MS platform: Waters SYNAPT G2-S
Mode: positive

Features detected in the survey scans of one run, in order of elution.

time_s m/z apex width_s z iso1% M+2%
233 436.176 6.0e2 7 - - -
233 416.078 5.7e2 21 - - -
233 820.585 4.1e2 13 - - -
234 307.055 8.6e2 16 - - -
234 369.107 6.1e2 69 - - -
234 125.058 5.6e2 4 - - -
235 402.222 9.9e2 24 - - -
235 394.246 9.8e2 10 - - -
235 390.092 8.2e2 44 - - -
235 320.071 7.8e2 22 - - -
235 249.075 5.9e2 28 - - -
235 532.376 5.7e2 11 - - -
235 620.426 5.6e2 14 - - -
235 243.065 5.4e2 11 - - -
235 253.223 4.9e2 17 - - -
235 398.228 4.5e2 7 - - -
236 359.119 9.7e2 8 - - -
236 389.090 8.1e2 20 - - -
236 425.203 7.7e2 91 - - -
236 348.178 6.7e2 53 - - -
236 139.986 5.8e2 55 - - -
236 318.132 5.2e2 6 - - -
236 576.400 5.0e2 8 - - -
236 374.098 4.9e2 8 - - -
236 400.246 4.8e2 14 - - -
236 245.044 4.0e2 12 - - -
237 429.089 1.1e3 33 - - -
237 348.064 1.1e3 37 - - -
237 472.115 7.0e2 23 - - -
237 124.022 6.7e2 15 - - -
237 247.028 5.2e2 13 - - -
237 334.164 5.1e2 15 - - -
237 126.076 5.0e2 5 - - -
237 487.144 4.9e2 6 - - -
237 289.047 4.8e2 17 - - -
237 209.078 4.6e2 25 - - -
238 365.137 6.9e2 16 - - -
238 333.185 5.5e2 8 - - -
238 446.214 5.5e2 16 - - -
238 843.669 5.4e2 12 - - -
238 199.178 4.9e2 11 - - -
238 308.110 4.8e2 10 - - -
239 332.111 6.3e2 13 - - -
239 502.490 6.0e2 44 - - -
239 542.556 5.9e2 14 - - -
239 601.461 4.8e2 8 - - -
239 509.278 4.4e2 8 - - -
240 475.127 1.1e3 67 - - -
240 366.188 7.8e2 84 - - -
240 663.442 7.1e2 36 - - -
240 153.089 6.4e2 13 - - -
240 402.406 6.0e2 9 - - -
240 133.084 5.3e2 29 - - -
240 247.060 5.3e2 28 - - -
240 608.375 5.2e2 9 - - -
240 436.174 5.2e2 12 - - -
241 305.082 6.9e2 31 - - -
241 249.120 6.0e2 13 - - -
241 248.091 5.9e2 7 - - -
241 421.143 5.0e2 14 - - -
241 242.281 5.0e2 19 - - -
241 177.055 4.7e2 20 - - -
242 140.000 9.4e2 60 - - -
242 204.099 8.4e2 16 - - -
242 368.181 7.0e2 6 - - -
242 330.168 5.3e2 13 - - -
242 424.161 5.0e2 16 - - -
242 381.167 4.2e2 7 - - -
242 471.172 4.0e2 16 - - -
244 128.078 5.6e2 11 - - -
244 440.170 5.5e2 33 - - -
244 340.153 5.1e2 12 - - -
244 240.120 5.0e2 8 - - -
244 389.079 5.0e2 11 - - -
245 418.105 8.2e2 61 - - -
245 368.177 7.2e2 12 - - -
245 436.229 6.4e2 13 - - -
245 779.137 5.4e2 10 - - -
245 723.454 5.3e2 7 - - -
245 213.091 5.1e2 32 - - -
245 507.272 4.9e2 21 - - -
245 126.076 4.6e2 11 - - -
245 393.163 4.5e2 4 - - -
246 319.075 1.1e3 60 - - -
246 342.168 6.2e2 14 - - -
246 376.136 5.6e2 36 - - -
246 101.058 5.2e2 8 - - -
247 497.228 9.8e2 46 - - -
247 363.085 9.1e2 19 - - -
247 345.146 8.4e2 9 - - -
247 362.068 5.7e2 8 - - -
247 332.149 4.7e2 7 - - -
249 365.105 9.5e2 68 - - -
249 377.321 5.3e2 7 - - -
249 125.058 5.1e2 20 - - -
250 408.173 1.1e3 37 - - -
250 307.057 8.4e2 14 - - -
250 321.126 7.5e2 53 - - -
250 710.196 5.5e2 24 - - -
251 345.086 6.9e2 9 - - -
